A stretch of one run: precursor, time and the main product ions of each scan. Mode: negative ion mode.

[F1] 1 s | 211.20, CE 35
pic 104.37 / 46
pic 112.16 / 29
pic 116.28 / 50
pic 118.23 / 6
pic 122.46 / 12
pic 136.27 / 12
pic 138.20 / 29
pic 150.36 / 8
pic 154.92 / 31
pic 166.48 / 29
pic 166.80 / 12
pic 170.12 / 38
pic 182.34 / 100
pic 190.31 / 27
pic 190.68 / 33

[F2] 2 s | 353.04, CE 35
pic 148.41 / 11
pic 178.36 / 19
pic 184.38 / 12
pic 198.43 / 27
pic 210.60 / 12
pic 224.60 / 17
pic 228.40 / 36
pic 248.30 / 46
pic 264.19 / 14
pic 266.36 / 15
pic 268.48 / 17
pic 272.17 / 18
pic 312.44 / 35
pic 316.48 / 13
pic 332.52 / 100
pic 333.98 / 17
pic 334.44 / 32
pic 353.27 / 14

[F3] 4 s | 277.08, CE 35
pic 128.28 / 15
pic 132.22 / 27
pic 160.26 / 16
pic 164.08 / 20
pic 172.62 / 34
pic 192.32 / 100
pic 193.02 / 15
pic 196.35 / 18
pic 202.67 / 20
pic 212.29 / 32
pic 213.51 / 51
pic 216.18 / 24
pic 216.99 / 18
pic 232.46 / 29
pic 236.37 / 100
pic 256.36 / 91
pic 257.71 / 20
pic 258.30 / 27

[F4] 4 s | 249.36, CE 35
pic 116.24 / 43
pic 144.21 / 13
pic 145.10 / 9
pic 155.64 / 46
pic 160.32 / 46
pic 176.36 / 11
pic 180.32 / 30
pic 184.01 / 15
pic 184.53 / 15
pic 188.22 / 48
pic 220.15 / 22
pic 228.38 / 100

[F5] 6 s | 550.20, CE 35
pic 292.33 / 58
pic 306.72 / 54
pic 312.40 / 72
pic 337.48 / 92
pic 362.40 / 42
pic 365.39 / 86
pic 375.50 / 52
pic 381.51 / 44
pic 385.38 / 62
pic 403.23 / 48
pic 422.39 / 70
pic 427.57 / 42
pic 465.51 / 78
pic 485.39 / 58
pic 489.45 / 66
pic 532.32 / 84
pic 540.54 / 42
pic 550.28 / 100

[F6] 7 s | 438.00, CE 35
pic 120.24 / 19
pic 204.42 / 41
pic 242.19 / 26
pic 245.52 / 29
pic 248.87 / 39
pic 264.54 / 75
pic 264.96 / 26
pic 307.36 / 25
pic 312.34 / 23
pic 313.67 / 100
pic 317.47 / 22
pic 323.14 / 22
pic 337.46 / 29
pic 357.65 / 43
pic 372.10 / 42
pic 377.43 / 55
pic 397.34 / 61
pic 417.27 / 74

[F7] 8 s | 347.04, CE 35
pic 184.38 / 12
pic 194.51 / 15
pic 202.23 / 10
pic 232.24 / 13
pic 238.59 / 22
pic 240.42 / 13
pic 242.41 / 26
pic 244.40 / 10
pic 248.19 / 17
pic 254.20 / 7
pic 256.42 / 10
pic 258.35 / 16
pic 292.41 / 10
pic 302.50 / 11
pic 306.45 / 100
pic 308.28 / 13
pic 326.54 / 61
pic 328.26 / 13

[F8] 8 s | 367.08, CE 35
pic 176.47 / 8
pic 202.38 / 8
pic 222.39 / 12
pic 234.60 / 8
pic 242.26 / 16
pic 247.32 / 10
pic 264.48 / 10
pic 266.88 / 11
pic 274.22 / 16
pic 282.26 / 13
pic 292.30 / 32
pic 294.32 / 15
pic 298.51 / 17
pic 302.53 / 28
pic 306.42 / 94
pic 326.32 / 65
pic 346.45 / 100
pic 348.48 / 21

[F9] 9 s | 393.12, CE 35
pic 156.24 / 21
pic 168.35 / 14
pic 172.34 / 34
pic 173.34 / 13
pic 242.47 / 11
pic 268.32 / 19
pic 300.45 / 19
pic 302.50 / 25
pic 306.41 / 12
pic 308.23 / 31
pic 312.48 / 65
pic 316.44 / 13
pic 324.62 / 23
pic 332.42 / 64
pic 348.57 / 11
pic 352.55 / 79
pic 372.41 / 100
pic 374.38 / 35

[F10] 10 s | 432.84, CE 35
pic 155.26 / 13
pic 171.44 / 54
pic 213.58 / 100
pic 240.61 / 10
pic 268.39 / 23
pic 288.31 / 15
pic 302.43 / 11
pic 304.43 / 12
pic 306.27 / 16
pic 308.43 / 42
pic 328.36 / 17
pic 329.36 / 11
pic 352.45 / 25
pic 368.46 / 22
pic 372.38 / 32
pic 392.46 / 17
pic 412.38 / 30
pic 414.36 / 19

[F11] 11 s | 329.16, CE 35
pic 112.27 / 17
pic 136.20 / 10
pic 176.45 / 11
pic 204.40 / 25
pic 216.24 / 9
pic 222.35 / 20
pic 224.30 / 15
pic 242.45 / 20
pic 248.30 / 11
pic 268.49 / 31
pic 274.57 / 10
pic 282.50 / 9
pic 288.37 / 23
pic 289.56 / 9
pic 300.46 / 9
pic 308.43 / 100
pic 310.39 / 8
pic 329.34 / 8

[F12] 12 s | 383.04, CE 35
pic 171.41 / 36
pic 210.36 / 31
pic 230.37 / 15
pic 238.33 / 52
pic 258.37 / 13
pic 278.40 / 13
pic 294.36 / 29
pic 298.37 / 55
pic 302.35 / 94
pic 314.27 / 26
pic 316.33 / 24
pic 318.30 / 45
pic 322.50 / 100
pic 334.45 / 24
pic 338.52 / 44
pic 342.42 / 87
pic 362.37 / 69
pic 363.40 / 24

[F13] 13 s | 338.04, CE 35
pic 118.27 / 59
pic 120.32 / 41
pic 139.18 / 12
pic 164.46 / 71
pic 233.39 / 71
pic 236.28 / 22
pic 257.45 / 51
pic 269.58 / 24
pic 273.12 / 37
pic 274.25 / 15
pic 275.23 / 20
pic 277.52 / 71
pic 279.22 / 12
pic 297.23 / 44
pic 297.70 / 73
pic 309.53 / 49
pic 317.49 / 88
pic 319.39 / 100

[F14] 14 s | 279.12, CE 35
pic 112.27 / 4
pic 132.18 / 4
pic 134.16 / 3
pic 146.33 / 10
pic 172.24 / 8
pic 174.23 / 10
pic 186.34 / 9
pic 188.15 / 3
pic 190.46 / 6
pic 194.24 / 5
pic 214.50 / 11
pic 218.31 / 16
pic 232.32 / 100
pic 234.61 / 3
pic 238.29 / 11
pic 238.86 / 6
pic 258.43 / 15
pic 279.42 / 7

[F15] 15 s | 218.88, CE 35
pic 154.33 / 16
pic 155.51 / 4
pic 156.43 / 9
pic 171.38 / 9
pic 172.39 / 100
pic 198.46 / 5

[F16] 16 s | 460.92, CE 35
pic 302.30 / 22
pic 310.34 / 40
pic 312.51 / 32
pic 316.49 / 100
pic 320.27 / 21
pic 336.51 / 78
pic 340.57 / 49
pic 352.35 / 24
pic 354.47 / 28
pic 356.51 / 70
pic 360.38 / 43
pic 374.52 / 28
pic 376.47 / 22
pic 380.44 / 45
pic 400.44 / 65
pic 420.40 / 71
pic 440.44 / 77
pic 442.42 / 26

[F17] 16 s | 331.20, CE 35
pic 128.48 / 12
pic 156.63 / 12
pic 157.92 / 12
pic 180.45 / 18
pic 186.40 / 10
pic 198.24 / 10
pic 204.27 / 10
pic 206.37 / 39
pic 215.78 / 10
pic 216.42 / 46
pic 234.60 / 14
pic 242.48 / 11
pic 245.95 / 18
pic 270.42 / 28
pic 290.10 / 31
pic 310.43 / 100
pic 312.10 / 19
pic 312.56 / 14

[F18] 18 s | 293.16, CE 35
pic 164.38 / 6
pic 188.28 / 8
pic 191.70 / 6
pic 192.38 / 18
pic 204.53 / 3
pic 208.38 / 6
pic 220.51 / 9
pic 224.47 / 3
pic 232.19 / 12
pic 242.18 / 3
pic 244.29 / 11
pic 248.67 / 9
pic 252.30 / 15
pic 272.29 / 13
pic 274.17 / 100
pic 293.26 / 3

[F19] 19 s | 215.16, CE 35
pic 128.16 / 4
pic 154.25 / 11
pic 155.31 / 22
pic 156.31 / 100
pic 157.18 / 5
pic 186.12 / 3
pic 194.32 / 11
pic 215.45 / 21

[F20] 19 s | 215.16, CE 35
pic 154.30 / 11
pic 155.39 / 46
pic 156.34 / 100
pic 157.39 / 12
pic 196.44 / 8
pic 215.42 / 69

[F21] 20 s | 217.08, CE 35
pic 110.76 / 9
pic 112.34 / 9
pic 132.31 / 29
pic 140.25 / 19
pic 152.31 / 89
pic 156.20 / 100
pic 157.39 / 6
pic 168.29 / 12
pic 170.28 / 8
pic 172.16 / 5
pic 172.80 / 6
pic 176.55 / 77
pic 180.24 / 12
pic 188.53 / 20
pic 189.21 / 9
pic 196.18 / 66
pic 198.22 / 9
pic 217.14 / 38

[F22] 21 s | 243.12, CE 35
pic 116.26 / 4
pic 130.19 / 14
pic 134.33 / 7
pic 144.27 / 13
pic 154.29 / 14
pic 158.51 / 5
pic 174.20 / 40
pic 176.28 / 5
pic 178.53 / 8
pic 180.60 / 5
pic 181.72 / 12
pic 182.29 / 27
pic 194.78 / 9
pic 195.15 / 14
pic 198.23 / 22
pic 202.46 / 20
pic 222.31 / 100
pic 224.62 / 20

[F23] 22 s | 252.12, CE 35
pic 119.35 / 3
pic 149.10 / 5
pic 155.21 / 10
pic 160.18 / 8
pic 161.01 / 4
pic 163.31 / 4
pic 180.46 / 5
pic 183.28 / 7
pic 207.72 / 6
pic 208.42 / 13
pic 213.56 / 100
pic 215.54 / 39
pic 223.39 / 6
pic 252.09 / 4

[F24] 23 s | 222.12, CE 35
pic 123.19 / 14
pic 135.23 / 4
pic 136.37 / 4
pic 148.93 / 4
pic 155.41 / 8
pic 157.44 / 4
pic 159.51 / 5
pic 163.36 / 6
pic 173.34 / 4
pic 175.34 / 5
pic 177.53 / 13
pic 185.44 / 100
pic 186.16 / 21
pic 186.69 / 5
pic 193.33 / 4
pic 201.36 / 8
pic 202.92 / 8
pic 222.36 / 4

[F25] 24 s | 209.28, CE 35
pic 108.18 / 12
pic 116.44 / 57
pic 124.32 / 15
pic 142.35 / 36
pic 144.35 / 100
pic 145.06 / 67
pic 148.30 / 14
pic 153.20 / 6
pic 154.28 / 69
pic 156.41 / 21
pic 162.58 / 21
pic 164.55 / 20
pic 168.28 / 17
pic 172.51 / 67
pic 172.99 / 22
pic 180.42 / 77
pic 188.39 / 30
pic 209.56 / 19

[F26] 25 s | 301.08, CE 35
pic 148.41 / 16
pic 168.34 / 14
pic 176.44 / 26
pic 190.52 / 16
pic 196.36 / 68
pic 198.39 / 34
pic 212.28 / 17
pic 214.48 / 18
pic 216.28 / 52
pic 232.45 / 71
pic 236.42 / 26
pic 240.26 / 62
pic 252.46 / 16
pic 254.42 / 51
pic 260.30 / 94
pic 272.27 / 21
pic 280.43 / 100
pic 301.43 / 31

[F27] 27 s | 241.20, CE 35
pic 116.23 / 59
pic 130.32 / 16
pic 132.36 / 66
pic 136.31 / 16
pic 150.13 / 22
pic 152.27 / 18
pic 154.39 / 38
pic 156.35 / 30
pic 168.12 / 7
pic 176.28 / 12
pic 180.48 / 16
pic 192.53 / 23
pic 194.39 / 12
pic 196.37 / 56
pic 200.31 / 23
pic 212.61 / 11
pic 220.30 / 100
pic 222.20 / 9

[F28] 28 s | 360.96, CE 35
pic 144.38 / 21
pic 192.49 / 12
pic 199.44 / 23
pic 208.47 / 14
pic 216.42 / 14
pic 236.24 / 17
pic 252.37 / 19
pic 256.35 / 12
pic 274.30 / 17
pic 276.24 / 19
pic 282.26 / 13
pic 296.61 / 16
pic 300.40 / 100
pic 316.36 / 30
pic 320.49 / 86
pic 321.36 / 12
pic 340.46 / 87
pic 342.54 / 19

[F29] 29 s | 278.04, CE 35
pic 132.28 / 12
pic 164.83 / 26
pic 173.48 / 33
pic 181.22 / 10
pic 189.24 / 19
pic 193.15 / 40
pic 197.38 / 12
pic 197.88 / 19
pic 213.22 / 19
pic 214.41 / 100
pic 229.59 / 19
pic 257.38 / 38
pic 259.07 / 45

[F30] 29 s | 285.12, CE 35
pic 152.29 / 16
pic 154.44 / 14
pic 160.34 / 31
pic 176.61 / 10
pic 180.38 / 67
pic 182.58 / 11
pic 184.44 / 11
pic 194.73 / 29
pic 200.44 / 13
pic 202.24 / 18
pic 204.34 / 12
pic 216.42 / 26
pic 220.34 / 28
pic 222.00 / 22
pic 224.15 / 13
pic 236.60 / 10
pic 244.48 / 100
pic 264.46 / 74

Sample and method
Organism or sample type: Mus musculus
MS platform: ABI Sciex 5500 QTrap
Genotype: wild type
Method: EMS with IDA, negative mode, C18
Material: embryonic eye lens
Time: embryonic day 18.5
Sample: chromatography: Reversed phase; Thermo Accucore C18 (100 x 4.6mm, 2um)
Title: Deficiency in glutathione peroxidase 4 (GPX4) results in abnormal lens development and newborn cataract
